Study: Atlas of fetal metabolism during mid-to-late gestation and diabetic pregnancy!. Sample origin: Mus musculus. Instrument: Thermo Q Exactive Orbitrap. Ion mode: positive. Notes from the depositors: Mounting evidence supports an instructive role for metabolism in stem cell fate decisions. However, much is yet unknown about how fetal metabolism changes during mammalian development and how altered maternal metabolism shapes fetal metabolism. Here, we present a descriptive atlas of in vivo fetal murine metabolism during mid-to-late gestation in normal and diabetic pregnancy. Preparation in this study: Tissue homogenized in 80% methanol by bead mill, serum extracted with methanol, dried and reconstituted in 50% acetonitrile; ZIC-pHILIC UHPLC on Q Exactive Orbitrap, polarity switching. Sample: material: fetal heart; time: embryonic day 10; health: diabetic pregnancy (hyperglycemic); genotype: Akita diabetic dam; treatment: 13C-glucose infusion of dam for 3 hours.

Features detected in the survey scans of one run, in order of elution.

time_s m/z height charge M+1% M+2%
590 276.1551 1.8e5 - - -
590 211.0351 1.6e5 1 8 -
590 304.1610 1.3e5 - - -
590 210.0397 1.0e5 - - -
590 157.0243 6.5e4 - - -
590 375.1140 6.4e4 1 19 -
590 277.1025 4.9e4 - - -
590 351.0681 2.4e4 - - -
590 218.0290 2.2e4 - - -
590 161.0920 2.0e4 - - -
590 416.8723 1.8e4 - - -
590 298.1370 1.6e4 - - -
590 290.1453 1.3e4 - - -
590 271.2263 1.2e4 - - -
590 390.0961 1.2e4 - - -
590 191.1276 9.7e3 - - -
590 264.1588 9.2e3 - - -
590 84.0813 7.6e3 - - -
590 213.1120 7.4e3 - - -
594 436.8652 2.6e4 - - -
594 373.0498 1.3e4 - - -
594 549.9895 1.2e4 - - -
594 92.0711 9.9e3 - - -
594 275.9342 9.6e3 - - -
594 174.1276 9.1e3 - - -
594 187.0003 7.8e3 - - -
597 240.9247 1.1e5 - - -
597 332.0532 6.4e4 1 28 -
597 226.0343 2.0e4 - - -
597 478.8342 1.9e4 - - -
597 380.8574 1.8e4 - - -
597 263.0868 1.7e4 - - -
597 458.8603 1.7e4 - - -
597 158.9219 1.7e4 - - -
597 268.0812 1.7e4 - - -
597 452.8423 1.6e4 - - -
597 256.8986 1.5e4 - - -
597 232.1176 7.8e3 - - -
600 305.0974 3.6e5 1 13 -
600 142.9480 1.4e5 - - -
600 290.0978 1.1e5 1 12 -
600 327.0793 9.7e4 - - -
600 278.9094 3.6e4 - - -
600 262.9066 3.4e4 - - -
600 104.0940 3.2e4 - - -
600 408.1606 2.7e4 - - -
600 360.8829 2.1e4 - - -
600 452.0125 1.9e4 - - -
600 354.0353 1.6e4 - - -
600 234.0969 1.3e4 - - -
600 297.9161 1.2e4 - - -
600 312.0795 1.2e4 - - -
600 645.1296 1.2e4 - - -
600 183.9747 1.2e4 - - -
600 550.8200 9.6e3 - - -
600 395.8925 8.0e3 - - -
604 340.0802 1.2e5 - - -
604 328.9946 1.0e5 - - -
604 192.0502 6.8e4 - - -
604 350.9764 3.3e4 - - -
604 395.0859 3.1e4 - - -
604 362.0621 2.6e4 - - -
604 184.0241 2.5e4 - - -
604 346.0210 2.3e4 - - -
604 316.9605 1.9e4 - - -
604 164.9299 1.4e4 - - -
604 300.8913 8.3e3 - - -
607 147.1127 1.1e5 - - -
607 104.1208 2.4e4 - - -
607 308.1081 1.9e4 - - -
607 379.9152 1.0e4 - - -
610 291.0818 1.8e5 1 11 -
610 212.1302 1.4e5 1 8 -
610 273.1475 9.9e4 - - -
610 104.1192 6.7e4 - - -
610 313.0636 6.2e4 - - -
610 104.0788 4.5e4 - - -
610 212.0534 4.3e4 - - -
610 394.1452 4.1e4 - - -
610 105.0743 4.0e4 - - -
610 300.1915 2.6e4 - - -
610 236.1123 2.5e4 - - -
610 423.1825 2.1e4 - - -
610 105.1044 1.9e4 - - -
610 261.1208 1.4e4 - - -
610 104.1024 1.4e4 - - -
610 104.1226 1.3e4 - - -
610 105.1135 1.3e4 - - -
610 290.2684 1.1e4 - - -
610 227.2117 1.1e4 - - -
610 143.1179 1.0e4 - - -
610 187.1076 9.8e3 - - -
610 112.0759 8.5e3 - - -
610 354.2842 6.6e3 - - -
610 154.0861 6.1e3 - - -
614 635.1405 3.1e5 1 28 10
614 105.1107 3.0e5 1 4 -
614 307.0828 2.0e5 2 26 -
614 315.1579 1.8e5 1 12 -
614 309.1651 1.4e5 1 16 -
614 104.0956 6.2e4 - - -
614 86.0606 3.7e4 - - -
614 238.0377 3.5e4 - - -
614 657.1223 3.2e4 - - -
614 382.1998 3.0e4 - - -
614 342.2015 2.7e4 - - -
614 243.1372 2.1e4 - - -
614 651.1134 1.7e4 - - -
614 824.2453 1.6e4 - - -
614 749.0809 1.5e4 - - -
614 755.0959 1.4e4 - - -
614 262.0502 1.1e4 - - -
614 253.1797 1.1e4 - - -
614 226.1796 7.6e3 - - -
614 284.1965 7.5e3 - - -
614 415.2105 7.1e3 - - -
614 232.1905 7.1e3 - - -
614 208.1180 6.4e3 - - -
617 212.0865 1.5e5 - - -
617 213.0944 7.5e4 - - -
617 277.1025 6.4e4 - - -
617 240.1420 5.3e4 - - -
617 590.0886 4.3e4 - - -
617 104.1108 4.0e4 - - -
617 204.1473 3.3e4 - - -
617 195.0251 3.2e4 - - -
617 134.9664 3.1e4 - - -
617 160.1080 3.0e4 - - -
617 104.1180 2.5e4 - - -
617 191.0660 1.9e4 - - -
617 308.9792 1.7e4 - - -
617 293.0015 1.7e4 - - -
617 173.1284 1.6e4 - - -
617 173.0808 1.6e4 - - -
617 117.0701 1.6e4 - - -
617 211.0029 1.5e4 - - -
617 384.2203 1.1e4 - - -
617 104.0594 9.9e3 - - -
617 151.0865 9.8e3 - - -
617 270.1807 9.1e3 - - -
617 242.1576 8.6e3 - - -
617 536.1642 8.5e3 - - -
617 174.1601 8.4e3 - - -
617 171.0884 8.1e3 - - -
617 174.1488 7.9e3 - - -
620 711.1257 1.5e5 1 31 20
620 733.1095 6.4e4 1 32 -
620 612.1266 4.8e4 - - -
620 212.0735 4.3e4 - - -
620 184.0352 3.6e4 - - -
620 212.1115 2.7e4 - - -
620 104.0994 1.7e4 - - -
620 257.1685 1.5e4 - - -
620 173.1170 1.2e4 - - -
620 172.1694 9.2e3 - - -
620 297.1592 8.5e3 - - -
620 406.2220 7.7e3 - - -
620 238.0919 7.4e3 - - -
624 104.0801 3.3e4 - - -
624 104.1359 2.9e4 - - -
624 104.1116 2.8e4 - - -
624 184.9490 1.2e4 - - -
624 104.1129 1.1e4 - - -
624 318.1542 9.1e3 - - -
624 138.0549 7.3e3 - - -
627 263.0869 7.0e4 - - -
627 116.1072 4.1e4 - - -
627 265.1114 3.6e4 - - -
627 200.0190 3.3e4 - - -
627 227.0298 2.4e4 - - -
627 226.0456 2.2e4 - - -
627 256.2631 1.8e4 - - -
627 120.9663 1.8e4 - - -
627 158.0963 9.5e3 - - -
627 337.1154 9.3e3 - - -
627 414.8732 8.2e3 - - -
627 260.1279 7.1e3 - - -
627 139.0752 6.5e3 - - -
631 248.0213 2.5e5 - - -
631 252.9767 2.3e5 - - -
631 133.0278 1.8e5 - - -
631 212.0582 7.7e4 - - -
631 248.0760 7.5e4 - - -
631 176.9614 6.8e4 - - -
631 367.9703 6.3e4 - - -
631 168.9896 4.6e4 - - -
631 249.0713 4.3e4 - - -
631 230.9947 3.9e4 - - -
631 363.0149 3.6e4 - - -
631 117.1025 3.4e4 - - -
631 186.0160 2.9e4 - - -
631 193.9881 2.9e4 - - -
631 171.9996 2.7e4 - - -
631 460.9917 2.6e4 - - -
631 222.0967 2.5e4 - - -
631 580.9405 2.3e4 - - -
631 116.0110 1.9e4 - - -
631 153.9569 1.9e4 - - -
631 190.9716 1.8e4 - - -
631 179.0096 1.7e4 - - -
631 189.0261 1.6e4 - - -
631 279.0025 1.5e4 - - -
631 273.9540 1.2e4 - - -
631 262.1433 1.1e4 - - -
631 220.0815 1.1e4 - - -
631 203.0550 1.0e4 - - -
631 288.2890 9.1e3 - - -
631 178.9861 7.3e3 - - -
631 492.8748 7.1e3 - - -
631 397.1017 6.6e3 - - -
634 137.9831 2.1e5 - - -
634 257.9320 1.1e5 - - -
634 256.9274 3.9e4 - - -
634 235.9502 3.5e4 - - -
634 482.9642 3.2e4 - - -
634 240.9056 3.0e4 - - -
634 372.9256 3.0e4 - - -
634 465.9475 2.7e4 - - -
634 250.0170 2.3e4 - - -
634 350.9533 2.0e4 - - -
634 254.9726 1.9e4 - - -
634 210.0611 1.6e4 - - -
634 585.8960 1.4e4 - - -
634 470.9026 1.4e4 - - -
634 120.9567 1.2e4 - - -
634 273.9061 1.2e4 - - -
634 448.9073 1.0e4 - - -
634 217.9880 9.0e3 - - -
634 447.0375 8.0e3 - - -
634 213.1319 8.0e3 - - -
634 392.2866 6.6e3 - - -
634 126.0526 5.3e3 - - -
637 212.1759 4.3e4 - - -
637 158.9124 2.9e4 - - -
637 226.0343 2.5e4 - - -
637 377.8811 1.5e4 - - -
637 235.9598 1.4e4 - - -
637 374.9404 1.2e4 - - -
637 436.8453 1.0e4 - - -
637 250.0917 9.8e3 - - -
637 259.9276 9.6e3 - - -
637 382.8360 9.6e3 - - -
640 142.9385 1.8e5 - - -
640 262.8875 6.5e4 - - -
640 212.1787 5.6e4 - - -
640 183.9651 4.3e4 - - -
640 354.0255 3.3e4 - - -
640 254.0655 2.5e4 - - -
640 260.0010 1.7e4 - - -
640 473.9743 1.5e4 - - -
640 278.8613 1.4e4 - - -
640 218.0406 1.4e4 - - -
640 244.0232 1.3e4 - - -
640 355.9086 1.0e4 - - -
640 596.2898 7.6e3 - - -
640 218.9746 6.8e3 - - -
640 166.0498 6.5e3 - - -
640 222.1122 5.9e3 - - -
644 198.9433 3.4e4 - - -
644 356.0750 2.3e4 - - -
644 452.0026 2.2e4 - - -
644 234.0608 1.9e4 - - -
644 444.0307 1.7e4 - - -
644 316.9510 1.2e4 - - -
644 318.8920 1.2e4 - - -
644 300.9735 1.0e4 - - -
644 357.9234 9.6e3 - - -
644 218.9426 8.6e3 - - -
644 484.9746 8.2e3 - - -
644 298.2736 6.1e3 - - -
647 212.0638 6.7e4 - - -
647 240.9150 3.8e4 - - -
647 338.3412 3.2e4 1 22 -
647 502.0015 3.1e4 - - -
647 262.8969 2.7e4 - - -
647 164.9204 2.2e4 - - -
647 192.0503 2.1e4 - - -
647 240.0497 1.7e4 - - -
647 338.8916 1.3e4 - - -
647 506.9573 1.1e4 - - -
647 373.9012 9.8e3 - - -
647 404.2059 7.5e3 - - -
647 388.1958 7.0e3 - - -
647 214.1798 6.8e3 - - -
647 331.0017 6.3e3 - - -
647 138.0661 5.6e3 - - -
650 157.0355 4.3e4 - - -
650 460.1012 4.2e4 - - -
650 264.0712 1.7e4 - - -
650 606.0840 1.6e4 - - -
650 141.1022 1.5e4 - - -
650 414.8840 1.3e4 - - -
650 438.8546 1.2e4 - - -
650 238.0920 9.1e3 - - -
650 609.0925 8.8e3 - - -
650 212.1433 8.1e3 - - -
650 164.0081 7.7e3 - - -
650 209.1289 7.5e3 - - -
650 181.1221 7.2e3 - - -
650 76.0399 6.5e3 - - -
654 215.0159 3.0e4 - - -
654 104.0826 7.9e3 - - -
654 240.1705 6.4e3 - - -
657 240.9246 9.3e4 - - -
657 134.1175 4.8e4 - - -
657 152.0916 3.1e4 - - -
657 338.9011 2.4e4 - - -
657 360.8829 2.2e4 - - -
657 158.9219 2.2e4 - - -
657 183.9746 1.9e4 - - -
657 316.9606 1.9e4 - - -
657 260.0102 1.8e4 - - -
657 380.8574 1.6e4 - - -
657 300.8911 1.4e4 - - -
657 379.9153 1.3e4 - - -
657 373.9107 1.3e4 - - -
657 357.9333 1.3e4 - - -
657 410.0308 1.3e4 - - -
657 549.9893 1.1e4 - - -
657 478.8342 9.5e3 - - -
657 256.2266 8.4e3 - - -
657 161.0920 7.7e3 - - -
657 430.8613 7.3e3 - - -
657 127.0754 6.4e3 - - -
657 198.1489 5.4e3 - - -
657 150.0266 5.3e3 - - -
657 354.8658 5.0e3 - - -
660 142.9480 2.0e5 - - -
660 262.9065 6.1e4 - - -
660 452.0127 2.5e4 - - -
660 243.1372 1.8e4 - - -
660 213.1219 1.2e4 - - -
660 458.8609 1.1e4 - - -
660 322.9648 9.8e3 - - -
660 395.8924 8.2e3 - - -
660 452.8428 7.9e3 - - -
660 445.1640 6.7e3 - - -
663 100.1125 2.3e5 1 7 -
663 191.1389 2.3e5 1 7 -
663 133.1134 3.0e4 - - -
663 175.1440 1.3e4 - - -
663 436.8655 1.1e4 - - -
663 185.1170 1.1e4 - - -
663 256.8984 9.9e3 - - -
663 311.1993 9.7e3 - - -
663 483.9912 8.5e3 - - -
663 220.1773 5.8e3 - - -
663 199.0965 5.0e3 - - -
667 315.1579 1.1e5 1 13 -
667 133.1024 2.5e4 - - -
667 133.1013 1.9e4 - - -
667 177.0609 1.8e4 - - -
667 351.0320 1.4e4 - - -
667 174.1600 1.1e4 - - -
667 145.0971 1.1e4 - - -
667 473.9943 1.0e4 - - -
667 122.0602 1.0e4 - - -
667 133.0870 9.8e3 - - -
667 103.0870 9.3e3 - - -
667 116.0848 7.7e3 - - -
667 278.2110 6.5e3 - - -
671 115.0869 3.8e5 1 7 -
671 134.1005 2.7e5 1 12 -
671 155.0790 1.5e5 - - -
671 306.0749 1.4e5 1 11 -
671 344.1843 8.1e4 1 13 -
671 306.0926 6.6e4 - - -
671 203.0065 4.8e4 - - -
671 163.1076 3.5e4 - - -
671 373.0140 3.2e4 - - -
671 328.0744 3.0e4 - - -
671 253.0554 3.0e4 - - -
671 328.0569 2.7e4 - - -
671 275.0372 2.5e4 - - -
671 70.0659 1.4e4 - - -
671 220.9247 1.3e4 - - -
671 177.0867 1.2e4 - - -
671 116.0574 1.1e4 - - -
671 198.1234 1.0e4 - - -
671 278.8803 1.0e4 - - -
671 157.0858 9.7e3 - - -
671 464.1431 9.3e3 - - -
671 144.1382 8.6e3 - - -
671 394.9959 6.4e3 - - -
671 259.9566 6.0e3 - - -
671 174.0761 5.4e3 - - -
671 80.0501 5.1e3 - - -
674 212.1351 2.3e4 - - -
674 133.0561 2.0e4 - - -
674 300.9831 1.9e4 - - -
674 133.0762 9.7e3 - - -
674 372.0347 7.7e3 - - -
674 146.1652 7.1e3 - - -
674 284.8883 7.1e3 - - -
678 164.9299 5.4e4 - - -
678 250.0506 4.3e4 - - -
678 297.9161 2.0e4 - - -
678 200.0301 1.4e4 - - -
678 424.1016 1.2e4 - - -
678 382.8648 1.2e4 - - -
